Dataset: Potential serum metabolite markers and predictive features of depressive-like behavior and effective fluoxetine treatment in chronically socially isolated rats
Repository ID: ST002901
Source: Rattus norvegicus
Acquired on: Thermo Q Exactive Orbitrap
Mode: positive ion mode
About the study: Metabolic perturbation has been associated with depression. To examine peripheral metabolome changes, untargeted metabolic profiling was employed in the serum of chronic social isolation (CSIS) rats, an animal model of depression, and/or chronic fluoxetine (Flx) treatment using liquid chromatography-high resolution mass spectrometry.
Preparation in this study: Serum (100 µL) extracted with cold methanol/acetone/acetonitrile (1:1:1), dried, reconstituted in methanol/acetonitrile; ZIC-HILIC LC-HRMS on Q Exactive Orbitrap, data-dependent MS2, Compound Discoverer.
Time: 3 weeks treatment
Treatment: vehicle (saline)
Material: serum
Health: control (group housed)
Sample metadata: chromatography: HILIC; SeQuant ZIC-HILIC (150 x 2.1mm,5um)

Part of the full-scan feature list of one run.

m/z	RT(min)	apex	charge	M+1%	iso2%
129.1383	6.21	4.8e4	-	-	-
124.0998	6.21	4.0e4	-	-	-
155.1176	6.21	3.8e4	-	-	-
79.9897	6.21	2.8e4	-	-	-
177.0655	6.21	2.4e4	-	-	-
223.0330	6.27	1.4e6	1	11	-
84.0572	6.27	8.7e5	-	-	-
113.1071	6.27	8.5e5	1	6	-
176.1278	6.27	8.2e5	-	-	-
235.1072	6.27	6.8e5	-	-	-
150.0911	6.27	4.7e5	-	-	-
234.0676	6.27	3.6e5	-	-	-
253.0756	6.27	2.7e5	-	-	-
63.0185	6.27	1.8e5	-	-	-
174.1486	6.27	1.5e5	-	-	-
168.0566	6.27	1.4e5	-	-	-
157.0645	6.27	9.7e4	-	-	-
141.1132	6.27	8.1e4	-	-	-
302.3042	6.27	6.8e4	-	-	-
203.0252	6.27	6.7e4	-	-	-
330.2630	6.27	5.5e4	-	-	-
201.9905	6.27	4.9e4	-	-	-
238.0889	6.27	4.8e4	-	-	-
182.0088	6.27	3.8e4	-	-	-
592.3158	6.27	3.4e4	-	-	-
97.0394	6.27	3.1e4	-	-	-
172.9559	6.27	3.1e4	-	-	-
269.0946	6.32	9.1e5	1	15	-
156.1380	6.32	2.6e5	-	-	-
467.2999	6.32	9.4e4	2	62	-
213.9824	6.32	4.8e4	-	-	-
328.2473	6.32	4.4e4	-	-	-
116.1068	6.38	6.6e5	-	-	-
124.0867	6.38	8.4e4	-	-	-
316.2472	6.44	1.0e6	-	-	-
258.2053	6.44	2.2e5	-	-	-
160.0965	6.44	1.2e5	-	-	-
210.0863	6.44	7.8e4	-	-	-
260.2211	6.44	5.7e4	-	-	-
110.5216	6.44	4.6e4	-	-	-
